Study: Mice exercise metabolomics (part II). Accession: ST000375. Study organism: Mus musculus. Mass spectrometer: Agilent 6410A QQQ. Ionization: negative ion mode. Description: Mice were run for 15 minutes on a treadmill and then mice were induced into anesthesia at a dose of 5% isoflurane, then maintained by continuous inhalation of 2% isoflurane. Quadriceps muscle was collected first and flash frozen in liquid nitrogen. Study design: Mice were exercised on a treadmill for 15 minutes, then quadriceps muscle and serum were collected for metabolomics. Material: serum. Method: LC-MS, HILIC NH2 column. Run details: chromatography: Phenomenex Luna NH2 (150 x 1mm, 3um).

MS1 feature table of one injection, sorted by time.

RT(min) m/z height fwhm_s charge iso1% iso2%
1.83 168.841 6.9e2 14 - - -
1.83 214.918 6.9e2 6 - - -
1.85 209.936 1.7e3 11 - - -
1.85 334.148 1.4e3 6 - - -
1.85 489.282 1.3e3 15 - - -
1.85 503.273 1.2e3 21 - - -
1.85 174.960 1.1e3 10 - - -
1.85 598.160 8.3e2 12 - - -
1.87 194.908 2.1e3 10 - - -
1.87 233.926 1.3e3 10 - - -
1.87 794.956 1.3e3 6 - - -
1.87 164.839 1.0e3 19 - - -
1.87 330.921 9.4e2 7 - - -
1.87 694.959 8.5e2 9 - - -
1.87 644.961 8.0e2 10 - - -
1.87 519.273 7.8e2 13 - - -
1.87 364.892 7.2e2 24 - - -
1.88 176.045 1.6e3 11 - - -
1.88 168.836 7.7e2 8 - - -
1.88 153.870 7.6e2 10 - - -
1.88 460.232 7.5e2 13 - - -
1.88 502.259 7.0e2 12 - - -
1.90 234.924 1.6e3 9 - - -
1.90 471.256 1.1e3 18 - - -
1.92 470.256 2.0e3 10 - - -
1.92 250.982 1.3e3 9 - - -
1.92 136.936 1.3e3 16 - - -
1.92 174.955 9.0e2 10 - - -
1.92 214.915 8.0e2 7 - - -
1.92 447.270 7.3e2 7 - - -
1.92 449.285 6.8e2 18 - - -
1.93 513.296 1.3e3 23 - - -
1.95 663.344 1.1e3 7 - - -
1.95 951.575 1.1e3 12 1 60 53
1.95 703.566 7.5e2 17 - - -
1.97 396.349 2.1e3 20 1 38 -
1.97 630.560 1.5e3 15 - - -
1.97 222.952 1.4e3 21 - - -
1.97 365.244 1.4e3 7 - - -
1.97 246.941 1.3e3 16 - - -
1.97 300.930 1.2e3 12 - - -
1.97 186.976 9.7e2 13 - - -
1.97 433.297 9.3e2 18 - - -
1.97 280.987 7.3e2 28 - - -
1.98 435.172 7.2e2 13 - - -
1.98 367.242 6.8e2 16 - - -
2.00 623.573 2.0e3 15 1 48 -
2.00 595.541 1.1e3 18 1 54 -
2.00 651.606 9.9e2 15 - - -
2.00 435.176 9.1e2 21 - - -
2.00 412.344 7.9e2 9 - - -
2.00 751.651 7.9e2 14 1 55 62
2.02 253.093 1.6e3 18 - - -
2.02 585.343 1.5e3 19 1 47 -
2.02 437.301 1.0e3 16 - - -
2.02 390.289 8.4e2 13 - - -
2.03 223.136 1.6e3 11 - - -
2.03 365.246 1.3e3 16 - - -
2.03 564.557 1.0e3 15 - - -
2.03 278.154 1.0e3 22 - - -
2.05 535.522 1.8e3 15 1 44 -
2.05 405.313 1.1e3 19 - - -
2.05 263.055 9.2e2 19 - - -
2.05 675.529 7.7e2 12 1 47 46
2.05 352.860 7.1e2 11 - - -
2.07 123.014 1.5e3 13 - - -
2.07 591.584 1.4e3 12 - - -
2.07 374.301 1.4e3 9 - - -
2.08 165.043 1.6e3 16 - - -
2.08 239.061 1.4e3 22 - - -
2.08 364.359 7.3e2 13 - - -
2.10 308.296 2.2e3 12 - - -
2.10 243.181 1.1e3 8 - - -
2.12 199.806 2.2e3 27 - - -
2.12 223.029 1.4e3 28 - - -
2.12 396.280 8.2e2 8 - - -
2.18 268.799 7.4e2 7 - - -
2.20 176.044 1.1e3 15 - - -
2.23 285.105 9.2e2 8 - - -
2.27 208.070 8.2e2 19 - - -
2.30 266.805 8.2e2 16 - - -
2.32 92.929 1.2e3 25 - - -
2.32 193.052 1.0e3 22 - - -
2.32 199.168 1.0e3 16 - - -
2.32 94.925 9.0e2 22 - - -
2.35 257.923 1.1e3 6 - - -
2.37 386.821 1.1e3 13 - - -
2.37 270.797 9.8e2 16 - - -
2.37 211.134 7.9e2 10 - - -
2.37 374.296 7.1e2 8 - - -
2.40 129.092 1.8e3 55 - - -
2.40 388.824 1.2e3 21 - - -
2.40 354.855 9.4e2 23 - - -
2.40 138.019 8.6e2 27 - - -
2.42 390.826 1.2e3 10 - - -
2.42 352.856 1.1e3 19 - - -
2.42 331.917 9.2e2 21 - - -
2.42 171.102 8.8e2 22 - - -
2.42 705.994 7.4e2 46 - - -
2.43 268.800 1.5e3 18 - - -
2.45 390.822 1.1e3 19 - - -
2.45 329.921 1.0e3 12 - - -
2.45 571.497 9.4e2 7 - - -
2.45 260.919 8.6e2 27 - - -
2.45 135.894 7.5e2 23 - - -
2.47 121.030 2.0e3 17 - - -
2.47 116.929 1.8e3 10 - - -
2.47 332.916 1.7e3 33 - - -
2.47 855.979 1.5e3 14 1 30 32
2.47 1033.987 1.1e3 21 - - -
2.47 291.182 1.0e3 11 - - -
2.47 198.953 1.0e3 8 - - -
2.47 424.789 8.4e2 12 - - -
2.47 329.093 7.5e2 21 - - -
2.48 273.154 2.1e3 6 - - -
2.48 257.924 1.6e3 11 - - -
2.48 1031.981 1.2e3 15 - - -
2.48 144.066 1.1e3 13 - - -
2.48 392.821 8.2e2 13 - - -
2.48 276.930 8.1e2 22 - - -
2.50 225.008 1.4e3 5 - - -
2.50 472.948 8.2e2 4 - - -
2.50 158.129 7.3e2 6 - - -
2.52 302.983 1.5e3 4 - - -
2.52 338.963 1.4e3 4 - - -
2.52 417.077 1.2e3 9 - - -
2.53 694.959 1.6e3 5 - - -
2.53 234.005 1.1e3 5 - - -
2.53 190.014 9.1e2 7 - - -
2.57 257.929 7.7e2 5 - - -
2.57 746.512 7.7e2 5 - - -
2.58 644.959 2.0e3 8 - - -
2.58 194.908 1.9e3 31 - - -
2.58 280.984 1.0e3 10 - - -
2.58 273.158 7.2e2 4 - - -
2.58 762.507 7.0e2 4 1 67 -
2.60 580.960 7.2e2 7 - - -
2.62 594.962 1.6e3 10 - - -
2.65 330.971 1.1e3 11 - - -
2.65 329.923 7.4e2 19 - - -
2.67 208.072 1.8e3 21 - - -
2.67 180.991 1.3e3 15 - - -
2.67 259.922 8.7e2 28 - - -
2.67 480.970 8.5e2 14 - - -
2.68 286.910 1.7e3 15 - - -
2.68 544.966 1.3e3 11 - - -
2.68 444.976 1.0e3 10 - - -
2.68 430.973 9.0e2 15 - - -
2.68 174.956 6.9e2 15 - - -
2.70 230.988 1.1e3 10 - - -
2.70 284.271 8.8e2 20 - - -
2.70 388.819 8.1e2 34 - - -
2.73 330.976 1.3e3 4 - - -
2.73 276.932 7.8e2 35 - - -
2.75 230.986 1.2e3 4 - - -
2.75 494.970 1.2e3 21 - - -
2.77 794.950 1.4e3 10 - - -
2.77 305.083 9.9e2 6 - - -
2.77 241.218 8.4e2 37 - - -
2.78 744.954 1.3e3 12 - - -
2.78 380.976 1.2e3 25 - - -
2.78 136.936 1.0e3 23 - - -
2.78 331.923 8.2e2 12 - - -
2.80 444.977 1.0e3 74 - - -
2.80 262.061 8.5e2 15 - - -
2.82 694.957 1.7e3 11 - - -
2.82 260.920 7.7e2 11 - - -
2.83 162.840 1.4e3 105 - - -
2.83 248.044 1.3e3 17 - - -
2.83 199.171 1.3e3 69 - - -
2.83 94.926 9.3e2 11 - - -
2.83 276.938 7.3e2 14 - - -
2.83 198.955 7.0e2 41 - - -
2.85 199.807 1.3e3 18 - - -
2.85 265.149 1.1e3 15 - - -
2.85 394.977 9.2e2 31 - - -
2.85 233.925 8.3e2 18 - - -
2.87 644.958 1.4e3 22 - - -
2.87 389.021 6.8e2 89 - - -
2.90 154.948 2.2e3 107 - - -
2.90 227.202 1.5e3 87 - - -
2.92 744.948 7.5e2 9 - - -
2.93 209.936 9.7e2 28 - - -
2.93 311.912 8.2e2 72 - - -
2.93 530.965 7.0e2 38 - - -
2.93 334.149 6.9e2 46 - - -
2.95 594.962 1.4e3 16 - - -
2.98 194.905 1.8e3 17 - - -
2.98 473.279 1.3e3 8 - - -
2.98 288.910 1.3e3 37 - - -
3.00 230.986 1.6e3 14 - - -
3.00 330.085 9.3e2 14 - - -
3.00 313.909 7.4e2 73 - - -
3.00 262.060 7.3e2 9 - - -
3.02 544.967 1.2e3 25 - - -
3.02 121.029 1.0e3 8 - - -
3.03 365.032 1.0e3 68 - - -
3.03 480.970 8.4e2 15 - - -
3.05 245.040 1.3e3 10 - - -
3.05 329.094 9.5e2 19 - - -
3.05 331.923 7.7e2 13 - - -
3.07 430.975 8.8e2 51 - - -
3.07 259.921 8.7e2 37 - - -
3.08 225.080 8.4e2 25 - - -
3.08 234.924 8.0e2 20 - - -
3.12 271.087 9.3e2 41 - - -
3.13 241.216 1.1e3 14 - - -
3.13 325.023 1.1e3 14 - - -
3.15 230.989 1.6e3 13 - - -
3.15 1040.039 1.2e3 138 - - -
3.15 329.922 9.5e2 11 - - -
3.15 855.974 6.9e2 26 - - -
3.17 194.907 1.6e3 71 - - -
3.17 160.843 1.1e3 37 - - -
3.17 316.064 9.9e2 60 - - -
3.17 262.064 8.1e2 9 - - -
3.18 293.180 2.2e3 9 - - -
3.18 339.034 1.1e3 36 - - -
3.18 209.934 1.1e3 18 - - -
3.20 257.925 1.2e3 49 - - -
3.20 380.975 1.1e3 26 - - -
3.20 194.987 7.6e2 27 - - -
3.22 421.225 7.6e2 12 - - -
3.23 435.083 7.2e2 25 - - -
3.25 250.147 1.2e3 9 - - -
3.25 339.199 1.1e3 11 - - -
3.25 394.977 1.0e3 21 - - -
3.25 190.016 8.8e2 27 - - -
3.27 248.044 2.1e3 90 - - -
3.27 330.978 1.3e3 15 - - -
3.28 141.018 1.8e3 108 - - -
3.28 199.171 1.5e3 13 - - -
3.28 180.990 1.3e3 46 - - -
3.28 135.973 7.3e2 46 - - -
3.28 367.355 7.0e2 12 - - -
3.28 146.026 6.8e2 46 - - -
3.30 330.972 1.4e3 46 - - -
3.30 185.155 8.1e2 55 - - -
3.32 313.044 7.3e2 16 - - -
3.33 234.004 9.3e2 28 - - -
3.37 286.103 6.8e2 7 - - -
3.38 280.984 1.6e3 23 - - -
3.38 209.936 1.1e3 7 - - -
3.42 339.328 1.9e3 12 1 31 -
3.43 144.066 9.6e2 13 - - -
3.43 312.170 8.0e2 8 - - -
3.45 199.806 1.6e3 72 - - -
3.45 314.906 1.2e3 105 - - -
3.45 262.062 8.4e2 45 - - -
3.47 271.160 1.1e3 6 - - -
3.48 211.065 9.1e2 36 - - -
3.48 313.039 8.9e2 12 - - -
3.50 209.935 9.3e2 16 - - -
3.52 297.152 9.3e2 14 - - -
3.52 331.101 7.8e2 21 - - -
3.53 297.154 1.1e3 8 - - -
3.53 250.042 9.5e2 34 - - -
3.53 234.004 9.1e2 11 - - -
3.53 177.044 8.6e2 39 - - -
3.53 144.062 6.9e2 7 - - -
3.55 130.993 1.6e3 79 - - -
3.60 286.105 7.4e2 13 - - -
3.63 297.279 1.3e3 11 - - -
3.63 134.048 8.7e2 24 - - -
3.67 271.086 1.1e3 47 - - -
3.68 288.910 1.8e3 59 - - -
3.70 271.160 1.0e3 27 - - -
3.70 806.987 9.2e2 42 - - -
3.70 394.975 9.0e2 39 - - -
3.72 365.267 9.4e2 15 - - -
3.72 330.081 9.3e2 58 - - -
3.72 326.033 9.0e2 4 - - -
3.72 286.272 7.8e2 16 - - -
3.73 330.977 1.4e3 13 - - -
3.73 313.042 9.7e2 27 - - -
3.73 171.103 7.3e2 12 - - -
3.73 92.929 6.9e2 77 - - -
3.75 180.992 1.7e3 38 - - -
3.75 319.242 1.1e3 11 - - -
3.75 198.955 7.9e2 26 - - -
3.78 177.041 9.7e2 39 - - -
3.80 209.069 1.9e3 61 - - -
3.80 968.002 8.2e2 60 - - -
3.82 241.075 8.5e2 8 - - -
3.82 144.065 8.0e2 26 - - -
3.82 744.954 7.2e2 37 - - -
3.83 281.250 1.1e3 18 - - -
3.85 325.026 1.1e3 8 - - -
3.85 365.035 1.1e3 12 - - -
3.85 225.080 9.5e2 54 - - -
3.85 259.920 9.2e2 14 - - -
3.85 135.974 8.2e2 10 - - -
3.85 234.005 8.0e2 39 - - -
3.85 435.087 7.6e2 32 - - -
3.85 388.820 7.0e2 33 - - -
3.87 280.983 1.2e3 21 - - -
3.88 345.090 1.5e3 82 - - -
3.88 232.996 7.1e2 8 - - -
3.90 209.936 1.1e3 35 - - -
3.90 259.923 7.6e2 49 - - -
3.92 274.053 1.7e3 90 - - -
3.92 330.971 1.3e3 12 - - -
3.92 276.933 9.6e2 42 - - -
3.93 430.977 9.0e2 37 - - -
3.93 271.154 8.9e2 16 - - -
3.93 246.051 7.9e2 21 - - -
3.95 351.223 1.9e3 15 1 37 -
3.95 230.987 1.6e3 52 - - -
3.95 160.843 1.1e3 50 - - -
3.95 334.150 6.9e2 8 - - -
3.97 244.988 7.0e2 8 - - -
3.97 256.380 6.9e2 13 - - -
3.98 794.951 8.5e2 95 - - -
4.02 208.072 2.0e3 87 - - -
4.02 257.925 9.6e2 48 - - -
4.02 276.052 9.1e2 21 - - -
4.05 195.034 7.5e2 15 - - -
4.05 262.058 7.5e2 17 - - -
4.05 435.082 7.2e2 18 - - -
4.07 356.994 7.7e2 22 - - -
4.08 330.079 1.1e3 10 - - -
4.08 347.095 7.1e2 8 - - -
4.10 806.995 7.3e2 19 - - -
4.10 253.011 7.0e2 14 - - -
4.12 339.035 1.4e3 70 - - -
4.15 269.245 1.1e3 13 - - -
4.15 211.066 7.7e2 37 - - -
4.15 344.979 7.6e2 18 - - -
4.17 173.956 7.2e2 12 - - -
4.18 301.217 1.9e3 18 - - -
4.18 234.923 8.4e2 28 - - -
4.18 331.101 7.9e2 27 - - -
4.18 144.067 7.5e2 9 - - -
4.20 136.936 9.5e2 19 - - -
4.20 260.918 6.8e2 11 - - -
4.22 233.925 1.0e3 75 - - -
4.22 271.157 9.6e2 10 - - -
4.22 234.008 7.1e2 15 - - -
4.22 174.956 6.8e2 49 - - -
4.25 330.976 1.1e3 14 - - -
4.25 250.043 7.5e2 23 - - -
4.28 228.207 1.3e3 10 - - -
4.28 435.088 7.0e2 30 - - -
4.28 276.057 6.9e2 18 - - -
4.30 365.033 8.0e2 10 - - -
4.30 326.034 7.3e2 8 - - -
4.30 174.961 6.8e2 7 - - -
4.32 176.051 2.0e3 5 - - -
4.32 241.225 1.3e3 5 - - -
4.32 195.818 1.2e3 6 - - -
4.32 271.165 9.3e2 8 - - -
4.32 444.984 7.0e2 5 - - -
4.33 248.048 2.0e3 7 - - -
4.33 208.078 1.6e3 5 - - -
4.33 230.993 1.5e3 6 - - -
4.33 59.020 1.3e3 6 - - -
4.33 271.091 1.1e3 18 - - -
4.33 314.912 1.1e3 5 - - -
4.33 211.072 7.3e2 6 - - -
4.33 136.898 7.3e2 5 - - -
4.35 115.082 2.0e3 5 - - -
4.35 301.222 1.5e3 10 - - -
4.35 209.942 1.1e3 4 - - -
4.35 332.923 1.0e3 14 - - -
4.35 250.050 9.7e2 8 - - -
4.37 154.955 2.0e3 6 - - -
4.37 194.913 1.5e3 10 - - -
4.37 235.189 1.4e3 6 - - -
4.37 141.024 1.3e3 6 - - -
4.37 129.099 1.1e3 5 - - -
4.37 280.991 1.0e3 5 - - -
4.37 330.982 1.0e3 6 - - -
4.37 336.905 9.4e2 5 - - -
4.37 394.980 9.3e2 11 - - -
4.37 199.177 8.8e2 8 - - -
4.37 365.040 8.2e2 5 - - -
4.37 530.975 7.0e2 5 - - -
4.38 330.926 1.9e3 5 - - -
4.38 171.105 6.9e2 12 - - -
4.40 380.981 8.5e2 17 - - -
4.40 234.928 7.8e2 14 - - -
4.40 327.028 7.0e2 14 - - -
4.42 312.914 1.7e3 10 - - -
4.42 265.150 7.5e2 46 - - -
4.42 262.066 7.1e2 9 - - -
4.43 180.991 1.6e3 18 - - -
4.43 304.238 1.2e3 10 - - -
4.43 330.975 1.1e3 22 - - -
4.43 313.911 6.9e2 29 - - -
4.45 331.919 8.5e2 18 - - -
4.45 190.014 8.2e2 10 - - -
4.47 417.073 1.5e3 13 - - -
4.47 339.039 9.9e2 19 - - -
4.47 394.975 9.2e2 15 - - -
4.48 274.054 1.7e3 8 - - -
4.48 130.994 1.7e3 137 - - -
4.48 280.984 1.3e3 23 - - -
4.48 271.087 1.1e3 17 - - -
4.50 233.926 9.9e2 25 - - -
4.52 345.090 1.4e3 54 - - -
